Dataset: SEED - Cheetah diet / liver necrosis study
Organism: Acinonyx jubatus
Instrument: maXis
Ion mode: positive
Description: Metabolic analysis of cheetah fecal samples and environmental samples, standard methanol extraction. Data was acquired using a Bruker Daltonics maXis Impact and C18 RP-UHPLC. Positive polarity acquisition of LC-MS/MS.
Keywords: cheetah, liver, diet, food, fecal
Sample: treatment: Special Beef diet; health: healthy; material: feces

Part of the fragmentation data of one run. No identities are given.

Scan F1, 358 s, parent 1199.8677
Dominant [>60%]	415.2826
Major [25-60%]	416.2861
Minor [5-25%]	433.2930 807.5745 808.5781
Trace [<5%]	357.2796 417.2893 434.2961 608.4202 809.5792

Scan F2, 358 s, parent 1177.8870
Dominant [>60%]	357.2797
Major [25-60%]	358.2829 375.2899 785.5924
Minor [5-25%]	339.2690 359.2859 376.2933 767.5819 786.5959
Trace [<5%]	340.2722 393.3000 768.5856 787.5995

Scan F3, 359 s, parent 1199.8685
Dominant [>60%]	415.2827
Major [25-60%]	416.2863
Minor [5-25%]	413.2667 433.2933 807.5741 808.5779
Trace [<5%]	357.2794 414.2705 417.2893 434.2969 608.4200 608.9208 809.5808

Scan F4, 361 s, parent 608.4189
Dominant [>60%]	357.2794
Major [25-60%]	358.2823 431.2474 449.2574
Minor [5-25%]	339.2690 413.2349 429.2323 432.2530 447.2424 450.2613 467.2678
Trace [<5%]	195.1378 247.1692 261.1849 275.2007 411.2639 448.2468 465.2553

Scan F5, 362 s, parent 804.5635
Dominant [>60%]	413.2665 415.2823
Major [25-60%]	357.2792 414.2704
Minor [5-25%]	355.2634 358.2831 416.2859 433.2929 608.4199
Trace [<5%]	339.2692 356.2674 373.2743 375.2887 408.3112 409.3137 410.3245 411.2664 608.9207

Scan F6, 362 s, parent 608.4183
Dominant [>60%]	357.2795
Major [25-60%]	358.2837 447.2440
Minor [5-25%]	402.2599 410.2570 411.2652 429.2340 430.2333 431.2470 448.2471 449.2577 450.2610 465.2498 467.2681
Trace [<5%]	215.1792 261.1837 413.2372 432.2510

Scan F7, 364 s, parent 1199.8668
Dominant [>60%]	415.2825
Major [25-60%]	413.2666
Minor [5-25%]	414.2703 416.2871 433.2939 434.2964 807.5731 808.5812
Trace [<5%]	417.2899 809.5847

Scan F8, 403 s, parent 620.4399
Dominant [>60%]	540.0063
Major [25-60%]	477.9908 558.0173
Minor [5-25%]	289.9432 331.9557 351.9598 393.9719 395.9680 413.9761 415.9712 455.9883 457.9864 475.9926 541.0091
Trace [<5%]	329.9563 353.9572 478.9860 559.0217

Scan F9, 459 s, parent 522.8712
Dominant [>60%]	175.1306 505.3374

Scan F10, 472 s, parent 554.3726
Dominant [>60%]	554.3713
Minor [5-25%]	551.6384
Trace [<5%]	233.1775 311.2976 389.2540 447.2944

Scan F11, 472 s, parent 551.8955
Dominant [>60%]	175.1288 331.2083 389.2544 447.2930 506.3404 509.2830

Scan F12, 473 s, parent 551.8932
Dominant [>60%]	389.2545 505.3246
Major [25-60%]	331.2083 447.2895

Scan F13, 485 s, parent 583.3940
Dominant [>60%]	583.3940
Minor [5-25%]	162.9085 311.2935 558.0267
Trace [<5%]	331.2124 505.3299

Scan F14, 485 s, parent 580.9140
Dominant [>60%]	506.3374
Major [25-60%]	80.9469 148.9967

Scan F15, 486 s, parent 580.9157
Dominant [>60%]	389.2530
Major [25-60%]	157.1221 313.1953 447.2955 448.2907 563.3824

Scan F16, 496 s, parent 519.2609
Dominant [>60%]	519.2654
Minor [5-25%]	251.0472 307.1110 308.1111 363.1724 364.1741 517.3739

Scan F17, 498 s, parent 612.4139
Dominant [>60%]	612.4125
Minor [5-25%]	283.2622 371.2409 475.1597
Trace [<5%]	447.2924 533.2211

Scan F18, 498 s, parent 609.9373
Dominant [>60%]	475.1580 563.3756
Major [25-60%]	283.2708 284.8187 505.3302

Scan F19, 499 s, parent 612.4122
Dominant [>60%]	612.4126
Minor [5-25%]	389.2456 447.2904 505.3406
Trace [<5%]	99.0805 255.1671 283.2658 355.0757 448.2967 563.3913

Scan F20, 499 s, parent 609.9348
Dominant [>60%]	175.1347 447.2903
Major [25-60%]	283.2626 313.2011 389.2532 505.3374

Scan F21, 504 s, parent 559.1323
Dominant [>60%]	559.1322
Minor [5-25%]	73.0456 223.0655 224.0647 225.0605 227.0436 283.0498 287.0081 299.0636 301.0622 356.0707 357.0701 358.0674
Trace [<5%]	281.0532 285.0095 300.0569 355.0688 373.0948

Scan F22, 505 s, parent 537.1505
Dominant [>60%]	223.0645 285.0086 355.0693
Major [25-60%]	225.0431 266.9997 281.0532 299.0613 356.0729 357.0732
Minor [5-25%]	73.0459 224.0673 286.0132 287.0114 300.0626 301.0624 303.0190 371.1027 497.2851

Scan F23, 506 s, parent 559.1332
Dominant [>60%]	559.1313
Minor [5-25%]	223.0637 225.0463 227.0435 285.0115 287.0080 299.0617 301.0607 356.0724 357.0699
Trace [<5%]	224.0659 267.0030 283.0514 300.0548 355.0694 358.0672 373.0955 374.0935

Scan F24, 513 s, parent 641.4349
Dominant [>60%]	641.4346
Minor [5-25%]	283.2671 311.2926 389.2533
Trace [<5%]	137.0079 331.2036 505.3334 563.3782 621.4169 638.6209

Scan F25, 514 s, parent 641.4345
Dominant [>60%]	641.4367
Minor [5-25%]	283.2652 311.2986 447.2960 638.6084
Trace [<5%]	117.0913 233.1687 312.3016 389.2547 639.6135

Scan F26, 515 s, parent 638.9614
Dominant [>60%]	283.2651 311.2943
Major [25-60%]	284.2721 447.3029

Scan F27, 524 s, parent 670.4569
Dominant [>60%]	670.4562
Minor [5-25%]	311.2947 312.2976
Trace [<5%]	175.1380 186.1228 667.6684

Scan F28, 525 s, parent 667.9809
Dominant [>60%]	311.2967
Major [25-60%]	117.0902 447.2856
Minor [5-25%]	312.2991 506.3395 622.0289

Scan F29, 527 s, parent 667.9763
Dominant [>60%]	311.2939
Minor [5-25%]	312.2964 331.1968 447.3013 505.3293

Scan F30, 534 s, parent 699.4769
Dominant [>60%]	699.4785
Minor [5-25%]	117.0894 447.2909

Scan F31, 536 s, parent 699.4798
Dominant [>60%]	699.4762
Minor [5-25%]	311.2939
Trace [<5%]	190.9032 389.2495 505.3428

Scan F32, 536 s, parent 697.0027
Dominant [>60%]	117.0909 311.2957 447.2909

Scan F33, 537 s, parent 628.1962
Dominant [>60%]	355.0711
Major [25-60%]	223.0652 285.0088 299.0629 356.0735
Minor [5-25%]	207.0298 224.0593 225.0438 266.9997 267.9994 281.0528 297.0864 300.0666 341.0189 357.0675 359.0307 371.1030 372.1066

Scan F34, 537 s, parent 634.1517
Dominant [>60%]	634.1517
Minor [5-25%]	224.0677 225.0672 283.2620 301.0604 302.0628 356.0773 357.0675 358.0709
Trace [<5%]	223.0591 226.0414 227.0400 228.0413 269.0034 287.0073 288.0077 311.2967 355.0724

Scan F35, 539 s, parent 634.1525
Dominant [>60%]	634.1516
Minor [5-25%]	223.0632 224.0660 225.0591 287.0065 356.0717 357.0695 358.0656
Trace [<5%]	226.0486 283.2648 286.0121 288.0127 299.0602 300.0678 301.0583 311.2975 359.0696 375.0848

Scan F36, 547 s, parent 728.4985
Dominant [>60%]	728.4993
Minor [5-25%]	389.2464
Trace [<5%]	506.3386

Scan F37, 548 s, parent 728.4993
Dominant [>60%]	728.4979
Minor [5-25%]	117.0918 505.3222
Trace [<5%]	284.8174

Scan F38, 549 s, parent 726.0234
Dominant [>60%]	284.8115

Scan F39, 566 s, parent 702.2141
Dominant [>60%]	355.0711
Major [25-60%]	223.0643 285.0096 299.0612 356.0708 359.0299 371.1008 429.0917
Minor [5-25%]	167.0578 225.0535 267.0002 281.0532 298.0872 300.0630 341.0197 357.0709 372.1054 431.0893

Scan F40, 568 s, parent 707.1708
Dominant [>60%]	707.1694
Minor [5-25%]	299.0631 301.0634 355.0709 356.0712 357.0701 360.0309 361.0269
Trace [<5%]	223.0638 225.0501 281.0523 285.0108 286.0078 300.0645 358.0657 359.0318 373.0948 431.0831

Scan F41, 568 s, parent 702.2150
Dominant [>60%]	355.0699
Major [25-60%]	223.0639 285.0117 299.0632 356.0702 359.0299 371.1008
Minor [5-25%]	167.0562 225.0434 267.0015 281.0517 300.0628 341.0189 357.0703 360.0291 372.1029 429.0899 430.0862

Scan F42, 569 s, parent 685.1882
Dominant [>60%]	355.0717 359.0286
Major [25-60%]	223.0637 285.0110 341.0188 429.0910
Minor [5-25%]	149.0442 224.0631 225.0439 266.9984 281.0511 299.0632 356.0711 357.0715 360.0301 361.0267 371.0998 430.0908

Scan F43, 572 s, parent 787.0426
Dominant [>60%]	787.0389
Minor [5-25%]	140.0698 184.0726 284.8161 285.8150
Trace [<5%]	186.1214 190.9062 282.8233

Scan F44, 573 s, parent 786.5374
Dominant [>60%]	786.5366
Minor [5-25%]	140.0689 284.8169 783.1946
Trace [<5%]	190.9015

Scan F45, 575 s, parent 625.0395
Dominant [>60%]	622.0293
Minor [5-25%]	540.0077 623.0325
Trace [<5%]	477.9903 558.0183

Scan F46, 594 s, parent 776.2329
Dominant [>60%]	355.0703
Major [25-60%]	223.0637 299.0634 356.0718 359.0298 371.1024 429.0882
Minor [5-25%]	149.0459 225.0450 267.0016 281.0497 285.0101 300.0662 341.0175 357.0681 372.1012 373.0928 431.0875

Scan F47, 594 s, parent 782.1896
Dominant [>60%]	782.1884
Minor [5-25%]	223.0638 299.0658 301.0646 355.0703 356.0700 357.0681 358.0713 359.0331 360.0272 361.0301 372.1017 373.1008
Trace [<5%]	149.0473 283.0512 287.0064 371.1014 432.0905

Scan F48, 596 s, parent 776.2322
Dominant [>60%]	355.0703
Major [25-60%]	223.0630 285.0105 299.0632 356.0731 359.0306 371.1014 429.0887
Minor [5-25%]	225.0450 267.0004 281.0519 297.0834 300.0641 341.0193 357.0696 372.1013 430.0876 445.1190

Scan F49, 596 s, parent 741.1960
Dominant [>60%]	281.0514 299.0623
Major [25-60%]	149.0450 239.0956 300.0629 359.0290 415.0357
Minor [5-25%]	147.0655 167.0560 221.0849 225.0437 282.0541 341.0193 355.0714 356.0715 360.0292 416.0384 429.0883

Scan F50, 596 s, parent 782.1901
Dominant [>60%]	782.1888
Minor [5-25%]	299.0627 301.0583 355.0703 356.0732 357.0677 358.0717 361.0300 373.0987
Trace [<5%]	223.0656 286.0123 342.0212 343.0145 359.0679 360.0327 371.1028 431.0834 432.0869

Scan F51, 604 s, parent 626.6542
Dominant [>60%]	623.0326 624.0358
Minor [5-25%]	478.9909 540.0042 541.0129 542.0132 625.0378
Trace [<5%]	190.9041 331.9543 355.0731 393.9685 394.9725 395.9662 456.9897 476.9963 559.0206 560.0204 622.0365

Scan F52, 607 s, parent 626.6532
Dominant [>60%]	623.0319 624.0341
Minor [5-25%]	190.9021 541.0079 542.0125 625.0344
Trace [<5%]	245.9388 331.9554 393.9693 394.9759 413.9730 476.9982 477.9966 478.9915 540.0081 559.0233 560.0148 622.0316

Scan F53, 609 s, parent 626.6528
Dominant [>60%]	623.0321 624.0339
Minor [5-25%]	394.9716 478.9928 541.0096 622.0294 625.0331
Trace [<5%]	190.9012 331.9550 393.9727 395.9744 455.9864 456.9931 476.9964 477.9981 540.0098 542.0076 559.0225

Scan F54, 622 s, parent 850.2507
Dominant [>60%]	355.0715
Major [25-60%]	356.0711 359.0300 371.1010
Minor [5-25%]	149.0456 223.0638 225.0459 281.0515 285.0106 297.0842 299.0633 300.0623 341.0180 357.0698 372.1029 429.0874 431.0895 445.1210

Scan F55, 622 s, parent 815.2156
Dominant [>60%]	355.0704
Major [25-60%]	239.0958 299.0629 356.0724
Minor [5-25%]	147.0657 149.0446 167.0550 221.0853 222.0866 225.0418 266.9959 281.0518 285.0097 300.0627 341.0160 357.0672 359.0280 415.0382

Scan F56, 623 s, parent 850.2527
Dominant [>60%]	355.0708
Major [25-60%]	299.0625 356.0728 371.1027
Minor [5-25%]	223.0642 267.0005 281.0540 285.0113 297.0822 341.0174 357.0714 359.0287 360.0288 372.1011 373.0912 429.0891 430.0909 445.1195

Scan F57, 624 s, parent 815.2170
Dominant [>60%]	299.0622 355.0706
Major [25-60%]	221.0853 239.0938 281.0526 285.0092 356.0705 359.0312
Minor [5-25%]	149.0455 167.0559 225.0427 267.0040 282.0500 300.0625 341.0156 357.0697 415.0383 429.0901

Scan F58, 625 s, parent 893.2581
Dominant [>60%]	355.0710
Major [25-60%]	299.0648
Minor [5-25%]	149.0444 167.0550 221.0857 223.0640 239.0965 281.0514 285.0099 300.0646 341.0205 356.0710 357.0685 359.0287 371.0999 372.1015 429.0919 430.0912

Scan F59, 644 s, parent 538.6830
Dominant [>60%]	282.2809
Minor [5-25%]	223.0717 267.0010 281.2946 283.2824 285.0150 299.0605 299.3056 318.7927 319.7976 336.8050 354.8154 355.0731 363.7908 381.8033 408.7810 426.7964 444.8120

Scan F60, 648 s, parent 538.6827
Dominant [>60%]	282.2801
Minor [5-25%]	223.0663 225.0434 267.0023 280.8672 281.2955 283.2825 285.0088 299.0634 299.3059 318.7910 319.8020 355.0693 363.7908 381.7976 408.7897 426.7994 453.7853

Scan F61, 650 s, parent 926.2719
Dominant [>60%]	355.0708
Major [25-60%]	299.0628 356.0705 357.0694 359.0285 371.1018 429.0883
Minor [5-25%]	223.0631 281.0522 285.0123 297.0828 341.0175 360.0337 372.1011 373.0978 430.0886 431.0874 445.1201

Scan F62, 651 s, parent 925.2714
Dominant [>60%]	355.0713
Major [25-60%]	299.0635 356.0720 359.0280 371.1004 429.0881
Minor [5-25%]	223.0646 281.0528 285.0106 297.0824 341.0188 357.0701 360.0270 372.0999 373.0974 430.0901 445.1212 922.0114

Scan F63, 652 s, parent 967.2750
Dominant [>60%]	355.0712
Major [25-60%]	356.0706 359.0278 371.1019 429.0895
Minor [5-25%]	221.0841 223.0650 225.0408 239.0972 281.0503 299.0631 341.0168 357.0699 360.0316 361.0304 430.0880 431.0856 445.1250

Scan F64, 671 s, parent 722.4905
Dominant [>60%]	495.2679 551.3307 607.3919 663.4535 685.4376
Major [25-60%]	496.2697 552.3319 608.3955 664.4590
Minor [5-25%]	439.2063 553.3376 609.4009 665.4590 686.4425
Trace [<5%]	440.2127 495.2155 497.2714 608.3032

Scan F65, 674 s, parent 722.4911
Dominant [>60%]	495.2677 551.3309 607.3911 663.4540 685.4361
Major [25-60%]	552.3321 608.3939
Minor [5-25%]	439.2020 440.2102 496.2704 553.3373 609.3972 664.4569 665.4643 686.4382
Trace [<5%]	383.1451 497.2807

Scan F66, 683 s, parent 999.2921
Dominant [>60%]	355.0709
Major [25-60%]	223.0644 299.0608 356.0706 359.0285 371.1007 429.0887 430.0909
Minor [5-25%]	149.0454 281.0530 297.0845 341.0185 357.0673 361.0257 372.1037 373.0958 431.0941 445.1177

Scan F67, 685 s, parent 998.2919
Dominant [>60%]	355.0700
Major [25-60%]	299.0595 356.0701 357.0697 359.0284 371.1021 372.1026 429.0905
Minor [5-25%]	223.0633 281.0476 285.0112 341.0141 360.0285 373.0956 430.0887 431.0844 445.1220 446.1216

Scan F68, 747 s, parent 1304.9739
Dominant [>60%]	701.9592
Major [25-60%]	703.9595
Minor [5-25%]	683.9567 685.9457 702.9609 704.9623 711.9566 713.9573 1304.9675
Trace [<5%]	685.8902 714.9659

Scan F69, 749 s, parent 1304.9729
Dominant [>60%]	701.9609
Major [25-60%]	702.9666 703.9631 711.9587
Minor [5-25%]	683.9599 685.9464 704.9556 712.9537 713.9515
Trace [<5%]	622.0245 681.9581
